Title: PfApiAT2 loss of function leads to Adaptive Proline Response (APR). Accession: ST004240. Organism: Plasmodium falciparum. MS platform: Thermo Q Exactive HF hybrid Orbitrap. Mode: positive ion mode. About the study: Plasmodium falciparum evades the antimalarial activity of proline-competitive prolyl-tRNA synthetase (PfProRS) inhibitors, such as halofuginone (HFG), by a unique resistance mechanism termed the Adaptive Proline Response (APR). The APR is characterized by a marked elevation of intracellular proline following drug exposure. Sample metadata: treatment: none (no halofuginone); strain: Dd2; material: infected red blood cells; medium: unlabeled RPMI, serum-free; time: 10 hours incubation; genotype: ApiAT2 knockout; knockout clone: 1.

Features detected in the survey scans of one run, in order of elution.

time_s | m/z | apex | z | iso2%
878 | 102.128 | 1.2e6 | - | -
878 | 102.128 | 1.0e6 | - | -
878 | 757.248 | 4.9e5 | - | -
880 | 186.213 | 4.9e5 | - | -
881 | 797.106 | 4.0e5 | - | -
881 | 102.128 | 1.2e6 | - | -
881 | 72.081 | 4.4e5 | - | -
882 | 186.213 | 5.0e5 | - | -
882 | 757.299 | 3.0e5 | - | -
882 | 124.087 | 2.8e5 | - | -
882 | 797.263 | 2.9e5 | - | -
884 | 129.139 | 1.1e6 | - | -
884 | 75.100 | 8.0e5 | - | -
886 | 797.157 | 2.7e5 | - | -
886 | 102.128 | 1.4e6 | - | -
887 | 102.128 | 1.3e6 | - | -
888 | 75.100 | 7.6e5 | - | -
888 | 186.213 | 4.8e5 | - | -
889 | 72.081 | 5.3e5 | - | -
889 | 757.350 | 3.1e5 | - | -
890 | 129.139 | 1.5e6 | - | -
891 | 129.139 | 1.7e6 | - | -
891 | 186.213 | 5.1e5 | - | -
893 | 75.100 | 8.8e5 | - | -
893 | 102.128 | 1.4e6 | - | -
894 | 118.086 | 9.5e5 | - | -
896 | 102.128 | 1.4e6 | - | -
896 | 75.100 | 8.7e5 | - | -
896 | 214.078 | 3.8e5 | - | -
897 | 75.100 | 8.7e5 | - | -
898 | 141.958 | 1.1e6 | - | -
898 | 118.086 | 9.4e5 | - | -
899 | 129.139 | 1.9e6 | - | -
899 | 118.065 | 6.6e5 | - | -
899 | 124.087 | 3.2e5 | - | -
899 | 797.210 | 3.0e5 | - | -
899 | 187.219 | 2.7e5 | - | -
899 | 72.081 | 6.0e5 | - | -
900 | 186.214 | 5.3e5 | - | -
900 | 75.100 | 8.8e5 | - | -
901 | 118.065 | 6.7e5 | - | -
902 | 129.139 | 1.4e6 | - | -
902 | 146.169 | 3.0e5 | - | -
902 | 75.100 | 9.6e5 | - | -
902 | 118.086 | 9.2e5 | - | -
902 | 72.081 | 6.1e5 | - | -
904 | 129.139 | 1.9e6 | - | -
904 | 118.086 | 9.9e5 | - | -
904 | 186.214 | 5.4e5 | - | -
905 | 72.081 | 6.3e5 | - | -
905 | 141.000 | 2.3e6 | - | -
906 | 107.070 | 3.9e5 | - | -
907 | 187.219 | 2.5e5 | - | -
910 | 124.087 | 2.9e5 | - | -
910 | 118.065 | 6.7e5 | - | -
911 | 129.139 | 1.8e6 | 1 | -
911 | 102.128 | 1.4e6 | - | -
911 | 186.213 | 5.6e5 | - | -
912 | 187.218 | 2.6e5 | - | -
913 | 129.139 | 1.8e6 | - | -
914 | 75.100 | 9.2e5 | - | -
915 | 141.958 | 1.2e6 | - | -
915 | 186.213 | 5.7e5 | - | -
916 | 118.065 | 5.7e5 | - | -
916 | 72.081 | 5.9e5 | - | -
917 | 75.100 | 1.0e6 | - | -
918 | 214.100 | 4.3e5 | - | -
918 | 124.087 | 2.5e5 | - | -
919 | 118.065 | 5.9e5 | - | -
920 | 129.139 | 1.7e6 | - | -
920 | 187.219 | 2.7e5 | 1 | -
920 | 72.081 | 6.0e5 | - | -
922 | 124.087 | 2.9e5 | - | -
922 | 129.139 | 1.8e6 | - | -
922 | 118.086 | 1.0e6 | - | -
922 | 186.214 | 5.9e5 | - | -
922 | 72.081 | 5.9e5 | - | -
924 | 102.128 | 1.3e6 | - | -
924 | 129.139 | 1.7e6 | - | -
925 | 187.218 | 3.0e5 | - | -
926 | 186.214 | 5.2e5 | - | -
926 | 186.228 | 5.0e5 | - | -
926 | 215.088 | 3.3e5 | - | -
927 | 75.100 | 1.0e6 | - | -
927 | 187.218 | 2.9e5 | 1 | -
928 | 118.065 | 7.3e5 | - | -
928 | 72.081 | 4.9e5 | - | -
929 | 186.213 | 5.2e5 | - | -
929 | 102.128 | 1.4e6 | - | -
930 | 129.139 | 1.8e6 | - | -
930 | 72.081 | 6.4e5 | 1 | -
930 | 186.214 | 5.8e5 | - | -
930 | 84.960 | 3.8e5 | - | -
930 | 124.087 | 3.3e5 | 1 | -
932 | 187.218 | 2.5e5 | - | -
932 | 75.100 | 9.7e5 | - | -
934 | 118.086 | 1.0e6 | - | -
935 | 186.213 | 6.2e5 | - | -
935 | 187.218 | 2.6e5 | - | -
936 | 83.060 | 3.1e5 | - | -
937 | 129.139 | 1.9e6 | - | -
937 | 187.219 | 2.6e5 | - | -
938 | 72.081 | 6.0e5 | - | -
938 | 129.139 | 1.6e6 | - | -
938 | 187.218 | 3.0e5 | - | -
940 | 129.139 | 1.7e6 | - | -
940 | 214.079 | 4.1e5 | - | -
941 | 107.070 | 3.6e5 | - | -
941 | 160.022 | 3.5e5 | - | -
942 | 102.128 | 1.5e6 | - | -
942 | 72.081 | 6.4e5 | - | -
943 | 202.216 | 3.3e6 | - | -
943 | 129.139 | 2.4e6 | - | -
943 | 182.985 | 1.8e6 | - | -
943 | 141.958 | 1.7e6 | - | -
943 | 125.986 | 1.4e6 | 1 | -
943 | 284.330 | 9.0e5 | 1 | -
943 | 217.107 | 5.7e5 | - | -
943 | 249.184 | 4.0e5 | 1 | -
943 | 116.071 | 3.9e5 | - | -
943 | 124.087 | 3.8e5 | - | -
943 | 114.092 | 3.6e5 | - | -
943 | 187.218 | 3.5e5 | - | -
943 | 279.158 | 2.8e5 | - | -
944 | 129.139 | 1.7e6 | - | -
944 | 124.087 | 2.9e5 | - | -
945 | 102.128 | 1.5e6 | - | -
945 | 75.100 | 9.5e5 | - | -
946 | 102.128 | 1.5e6 | - | -
947 | 75.100 | 9.5e5 | - | -
947 | 75.100 | 8.8e5 | - | -
948 | 129.139 | 1.9e6 | - | -
948 | 102.128 | 1.4e6 | - | -
948 | 72.081 | 5.8e5 | - | -
949 | 102.128 | 1.4e6 | - | -
949 | 186.213 | 7.1e5 | - | -
949 | 214.079 | 4.0e5 | - | -
950 | 72.081 | 5.2e5 | - | -
951 | 75.100 | 9.2e5 | - | -
951 | 124.087 | 2.7e5 | - | -
951 | 129.139 | 1.7e6 | - | -
951 | 186.213 | 5.7e5 | - | -
952 | 125.986 | 1.0e6 | - | -
952 | 187.218 | 2.7e5 | - | -
952 | 118.086 | 9.9e5 | - | -
952 | 72.081 | 5.7e5 | 1 | -
953 | 129.139 | 1.8e6 | - | -
953 | 159.969 | 6.1e5 | - | -
953 | 206.152 | 2.0e6 | - | -
953 | 124.087 | 2.7e5 | - | -
954 | 75.100 | 9.5e5 | - | -
954 | 186.213 | 6.0e5 | - | -
954 | 187.219 | 2.7e5 | - | -
955 | 124.087 | 2.7e5 | - | -
955 | 102.128 | 1.5e6 | - | -
955 | 72.081 | 6.6e5 | - | -
955 | 214.080 | 3.7e5 | - | -
956 | 118.065 | 6.6e5 | - | -
957 | 102.128 | 1.5e6 | - | -
957 | 215.088 | 3.0e5 | - | -
959 | 102.128 | 1.3e6 | - | -
959 | 214.079 | 4.4e5 | - | -
959 | 141.958 | 1.5e6 | - | -
959 | 118.086 | 9.4e5 | - | -
959 | 125.986 | 8.2e5 | - | -
